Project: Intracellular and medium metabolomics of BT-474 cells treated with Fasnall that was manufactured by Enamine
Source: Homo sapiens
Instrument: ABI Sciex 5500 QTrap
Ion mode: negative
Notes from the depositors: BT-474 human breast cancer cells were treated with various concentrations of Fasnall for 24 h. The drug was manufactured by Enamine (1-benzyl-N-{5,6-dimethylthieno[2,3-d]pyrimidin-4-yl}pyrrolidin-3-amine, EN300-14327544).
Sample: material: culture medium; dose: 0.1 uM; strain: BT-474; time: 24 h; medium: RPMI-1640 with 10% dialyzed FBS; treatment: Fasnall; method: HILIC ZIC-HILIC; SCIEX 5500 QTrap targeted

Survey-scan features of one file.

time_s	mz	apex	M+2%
315	78.960	4.1e2	-
322	78.960	7.9e2	-
328	78.960	5.0e2	-
339	78.960	6.1e2	-
342	78.960	6.1e2	-
342	408.011	2.0e2	-
343	78.960	4.1e2	-
347	78.960	7.2e2	-
355	78.960	5.1e2	-
363	78.960	8.2e2	-
366	120.012	2.2e4	-
369	408.011	3.1e2	-
373	78.960	8.2e2	-
374	78.960	1.2e3	-
375	88.040	1.4e5	-
375	87.009	4.5e3	-
379	88.040	3.9e5	-
381	88.040	4.7e5	-
382	102.056	9.1e6	-
382	78.960	7.2e2	-
383	128.035	3.0e6	-
387	79.957	3.8e5	-
392	78.960	7.2e2	-
393	88.040	3.4e6	-
397	115.004	1.0e6	-
398	88.040	4.0e6	-
401	87.009	4.0e3	-
402	115.004	5.9e5	-
414	73.033	6.7e4	-
414	99.009	8.6e3	-
420	78.960	6.1e2	-
433	120.012	3.1e6	-
433	74.007	9.9e5	-
438	115.004	2.7e4	-
447	115.004	2.5e5	-
447	71.014	1.0e5	-
466	78.960	1.5e3	-
484	99.009	2.2e3	-
491	173.009	5.3e3	-
500	71.014	5.5e4	-
500	111.009	5.2e4	-
525	78.960	1.8e3	-
527	173.009	1.5e4	-
530	111.009	1.5e5	-
555	78.960	1.4e3	-
578	78.960	8.6e2	-
586	78.960	7.7e2	-
773	131.083	4.1e6	-
773	156.078	2.7e5	-
914	173.009	1.9e3	-
